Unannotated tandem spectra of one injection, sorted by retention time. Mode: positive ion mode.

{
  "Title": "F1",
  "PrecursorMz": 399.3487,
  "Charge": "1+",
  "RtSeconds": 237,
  "mz": [182.190, 240.842, 367.661, 286.109, 229.982, 305.672, 114.083, 113.110, 134.049, 357.361, 266.096, 242.142, 60.070, 71.885, 59.906],
  "I": [100, 7, 6, 5, 5, 5, 5, 5, 5, 5, 4, 4, 4, 4, 4]
}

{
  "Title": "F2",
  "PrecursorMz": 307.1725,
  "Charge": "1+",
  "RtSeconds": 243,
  "mz": [185.136, 307.173, 186.139, 153.110, 275.147, 85.084, 105.033],
  "I": [100, 78, 8, 2, 1, 1, 1]
}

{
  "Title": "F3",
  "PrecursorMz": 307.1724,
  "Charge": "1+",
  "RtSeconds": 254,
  "mz": [185.136, 307.173, 186.139, 275.147, 85.084, 153.110, 105.033],
  "I": [100, 82, 7, 1, 1, 1, 1]
}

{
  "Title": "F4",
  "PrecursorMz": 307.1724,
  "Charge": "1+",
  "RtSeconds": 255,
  "mz": [185.136, 307.174, 275.147, 153.110, 105.033, 85.084, 289.142, 249.110],
  "I": [100, 89, 2, 1, 1, 1, 1, 1]
}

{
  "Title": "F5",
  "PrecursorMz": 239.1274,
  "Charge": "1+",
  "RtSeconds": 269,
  "mz": [239.125, 221.117, 193.122, 203.106, 179.106, 175.111, 161.096, 193.086, 221.150, 221.081, 181.086, 133.101, 125.059, 151.111, 165.090, 123.080, 179.070, 137.059, 147.117, 99.043, 113.059, 155.070],
  "I": [100, 59, 22, 21, 17, 11, 8, 7, 6, 6, 6, 5, 5, 4, 4, 4, 4, 4, 3, 3, 3, 3]
}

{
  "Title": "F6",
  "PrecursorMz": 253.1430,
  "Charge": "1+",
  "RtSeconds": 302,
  "mz": [253.141, 235.132, 207.137, 217.122, 181.049, 235.098, 193.122, 189.127, 207.101, 175.111, 193.086, 235.166, 195.102, 137.096, 165.090, 99.044, 123.080, 151.075, 139.075, 133.101, 181.085, 179.106],
  "I": [100, 42, 19, 18, 15, 13, 12, 11, 10, 9, 8, 8, 6, 6, 5, 5, 5, 5, 5, 5, 4, 4]
}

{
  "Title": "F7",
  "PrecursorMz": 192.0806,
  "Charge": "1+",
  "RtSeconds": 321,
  "mz": [192.077, 169.064, 164.080, 146.104, 167.081],
  "I": [100, 39, 4, 2, 2]
}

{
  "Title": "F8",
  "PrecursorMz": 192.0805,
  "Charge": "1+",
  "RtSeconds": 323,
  "mz": [169.064, 164.079],
  "I": [100, 18]
}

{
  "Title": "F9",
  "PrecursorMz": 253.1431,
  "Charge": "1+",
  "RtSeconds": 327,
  "mz": [253.141, 235.132, 207.138, 217.122, 193.122, 189.127, 175.111, 235.166, 137.096, 193.086, 235.098, 207.101, 135.117, 195.101, 179.106, 99.044, 133.101, 165.090, 167.071, 151.075, 139.075, 107.085],
  "I": [100, 57, 28, 21, 18, 13, 11, 11, 9, 8, 8, 7, 7, 7, 7, 7, 6, 6, 6, 6, 5, 5]
}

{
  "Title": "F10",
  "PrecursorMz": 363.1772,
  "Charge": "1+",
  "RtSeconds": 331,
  "mz": [363.177, 345.169, 319.152, 317.175, 345.132, 319.189, 331.117, 303.158, 305.138, 317.139, 345.206, 299.165, 301.177, 249.111, 331.154, 327.159, 247.131],
  "I": [100, 3, 1, 1, 1, 1, 1, 1, 1, 1, 1, 1, 1, 1, 1, 1, 1]
}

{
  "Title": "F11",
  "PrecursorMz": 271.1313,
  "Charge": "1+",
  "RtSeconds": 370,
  "mz": [271.130, 253.122, 253.159, 253.084, 229.123],
  "I": [100, 1, 1, 1, 1]
}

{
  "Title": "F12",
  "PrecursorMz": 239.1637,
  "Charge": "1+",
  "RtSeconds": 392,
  "mz": [239.161, 221.153, 151.111, 221.116, 179.106, 203.142, 179.143, 133.101, 175.148, 161.132, 193.122, 193.158, 95.049, 71.049, 109.100, 125.095, 137.096, 165.091, 185.132, 121.101, 95.085, 211.074],
  "I": [100, 49, 15, 13, 10, 9, 8, 8, 8, 8, 7, 7, 6, 6, 6, 6, 6, 5, 5, 5, 5, 5]
}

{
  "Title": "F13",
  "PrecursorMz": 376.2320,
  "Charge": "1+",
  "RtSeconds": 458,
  "mz": [213.109, 155.067, 172.070, 113.059, 358.205, 97.025, 197.114, 165.087, 139.072, 334.963, 358.242, 262.136, 343.839, 119.957, 316.260, 65.032],
  "I": [100, 94, 75, 49, 44, 24, 21, 19, 17, 14, 14, 14, 14, 14, 13, 13]
}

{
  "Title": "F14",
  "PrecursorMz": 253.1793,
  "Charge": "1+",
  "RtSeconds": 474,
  "mz": [253.176, 235.168, 207.174, 235.132, 217.158, 109.101, 95.085, 193.158, 121.101, 211.169, 113.059, 175.147, 189.163, 137.096, 119.085, 133.101, 207.138, 99.044, 151.111, 81.070, 179.106, 123.080],
  "I": [100, 76, 33, 19, 14, 14, 14, 13, 13, 12, 11, 11, 10, 10, 9, 9, 9, 9, 9, 8, 8, 8]
}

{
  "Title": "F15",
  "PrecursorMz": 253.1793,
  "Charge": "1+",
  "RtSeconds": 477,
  "mz": [253.176, 235.169, 217.158, 121.101, 137.096, 199.148, 235.132, 95.085, 109.101, 175.148, 207.174, 159.116, 189.163, 133.101, 193.158, 123.080, 207.137, 107.085, 119.085, 123.116, 147.117, 179.106],
  "I": [100, 70, 26, 26, 20, 20, 17, 16, 16, 16, 16, 14, 13, 13, 12, 12, 11, 11, 10, 10, 9, 9]
}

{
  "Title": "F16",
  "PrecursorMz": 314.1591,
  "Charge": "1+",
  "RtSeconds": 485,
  "mz": [282.188, 180.115],
  "I": [100, 47]
}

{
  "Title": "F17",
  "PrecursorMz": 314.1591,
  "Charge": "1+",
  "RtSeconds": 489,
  "mz": [254.162, 212.151, 299.001, 296.170, 219.137, 109.101],
  "I": [100, 74, 62, 46, 45, 43]
}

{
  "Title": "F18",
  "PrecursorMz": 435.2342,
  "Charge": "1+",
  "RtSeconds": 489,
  "mz": [435.229, 375.212, 275.161, 317.209, 347.183, 293.137, 335.179, 307.187, 391.242, 223.093, 277.141, 319.186, 263.124, 389.229, 207.098, 417.221, 361.196, 349.197, 221.114, 331.223, 291.156, 237.108],
  "I": [100, 8, 6, 4, 4, 4, 4, 4, 4, 4, 4, 4, 4, 3, 3, 3, 3, 3, 3, 3, 3, 3]
}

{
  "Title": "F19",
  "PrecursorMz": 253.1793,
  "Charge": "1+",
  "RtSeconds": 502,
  "mz": [253.176, 235.169, 211.169, 207.174, 95.085, 207.137, 217.158, 235.133, 225.184, 193.158, 137.096, 135.117, 141.091, 189.164, 161.132, 133.101, 179.143, 109.101, 147.117, 189.127, 127.075, 151.111],
  "I": [100, 54, 44, 14, 12, 11, 11, 10, 10, 10, 9, 9, 9, 8, 8, 8, 8, 8, 8, 8, 7, 7]
}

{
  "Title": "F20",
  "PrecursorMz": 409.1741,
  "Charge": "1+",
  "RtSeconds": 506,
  "mz": [409.175, 251.126, 283.114, 265.141, 193.084, 349.198, 209.078, 363.213, 321.167, 177.090, 181.084, 81.070, 195.100, 223.094, 307.151, 109.101, 205.121, 95.085, 237.109, 195.064, 291.193, 121.101],
  "I": [100, 2, 2, 1, 1, 1, 1, 1, 1, 1, 1, 1, 1, 1, 1, 1, 1, 1, 1, 1, 1, 1]
}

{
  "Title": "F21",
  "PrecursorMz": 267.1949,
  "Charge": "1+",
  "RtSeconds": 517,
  "mz": [249.184, 267.196, 249.147, 225.127, 221.189, 231.174, 147.116, 109.101, 95.085, 121.101, 151.112, 133.101, 123.116, 81.070, 137.096, 139.111, 203.179, 135.116, 207.174, 151.075, 165.127, 107.085],
  "I": [100, 93, 25, 23, 23, 22, 21, 21, 20, 16, 16, 16, 15, 15, 14, 14, 14, 14, 13, 13, 12, 12]
}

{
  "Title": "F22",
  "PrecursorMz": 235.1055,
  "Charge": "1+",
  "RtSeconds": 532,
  "mz": [235.106, 151.039, 111.053, 152.042],
  "I": [100, 56, 22, 3]
}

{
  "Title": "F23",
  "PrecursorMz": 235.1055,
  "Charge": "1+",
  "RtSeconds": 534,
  "mz": [235.106, 151.039, 111.053, 152.042],
  "I": [100, 48, 17, 1]
}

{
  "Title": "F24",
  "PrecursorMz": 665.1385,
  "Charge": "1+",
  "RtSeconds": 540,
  "mz": [665.137, 249.144, 179.067, 142.058, 125.096, 335.182, 293.135, 163.935, 317.204, 349.199, 176.166, 279.118, 309.164, 88.943, 217.031, 182.195, 557.445, 364.230, 135.097, 88.102, 105.911, 57.009],
  "I": [100, 3, 3, 3, 3, 3, 3, 3, 3, 3, 3, 3, 3, 3, 3, 3, 3, 3, 2, 2, 2, 2]
}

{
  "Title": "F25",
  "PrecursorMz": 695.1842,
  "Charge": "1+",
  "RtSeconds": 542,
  "mz": [695.183, 307.149, 123.041, 435.241],
  "I": [100, 3, 3, 3]
}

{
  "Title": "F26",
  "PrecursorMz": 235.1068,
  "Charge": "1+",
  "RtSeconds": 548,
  "mz": [235.106, 151.039, 111.053, 217.158, 175.148, 217.122, 217.195, 175.111, 189.164, 133.101, 159.117, 199.147, 177.127, 161.132, 147.116, 179.106, 119.085, 189.127, 193.122, 95.085, 135.116, 121.101],
  "I": [100, 47, 17, 4, 3, 2, 2, 2, 2, 2, 2, 1, 1, 1, 1, 1, 1, 1, 1, 1, 1, 1]
}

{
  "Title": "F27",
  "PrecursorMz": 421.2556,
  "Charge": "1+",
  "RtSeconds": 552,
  "mz": [421.251, 361.233, 333.203, 403.249, 335.216, 307.186, 135.116, 375.249, 265.139, 277.177, 279.155, 109.101, 123.116, 389.226, 403.282, 319.185, 95.085, 305.171, 193.082, 293.171, 237.108, 249.145],
  "I": [100, 7, 5, 5, 4, 4, 4, 4, 4, 4, 3, 3, 3, 3, 3, 3, 3, 3, 3, 3, 3, 3]
}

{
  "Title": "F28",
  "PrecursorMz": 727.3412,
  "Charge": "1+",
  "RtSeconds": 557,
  "mz": [727.335, 237.109, 263.125, 441.220, 123.041, 280.790, 249.107, 398.343, 461.847, 293.136, 145.899, 137.057, 709.390, 193.084, 275.161, 290.839, 88.071, 131.879, 149.056, 77.063, 75.061, 58.961],
  "I": [100, 12, 10, 10, 10, 10, 9, 8, 7, 7, 7, 7, 7, 7, 7, 7, 7, 6, 6, 6, 6, 6]
}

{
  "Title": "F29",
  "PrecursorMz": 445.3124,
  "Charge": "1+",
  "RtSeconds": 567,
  "mz": [445.311, 445.255],
  "I": [100, 16]
}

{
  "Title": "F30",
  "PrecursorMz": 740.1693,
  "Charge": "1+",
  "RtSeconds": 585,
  "mz": [271.151, 155.068, 257.135, 111.041, 287.146, 199.094, 501.069, 185.078, 227.125, 141.052, 243.120, 301.162, 139.073, 183.099, 216.097, 517.064, 589.120, 213.110, 169.083, 229.104, 273.129, 429.011],
  "I": [100, 54, 44, 40, 35, 34, 30, 30, 29, 28, 26, 25, 23, 22, 21, 21, 20, 18, 18, 18, 17, 13]
}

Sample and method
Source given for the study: environmental samples
MS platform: LTQ Orbitrap Elite
Material: sea spray aerosol on filter
Data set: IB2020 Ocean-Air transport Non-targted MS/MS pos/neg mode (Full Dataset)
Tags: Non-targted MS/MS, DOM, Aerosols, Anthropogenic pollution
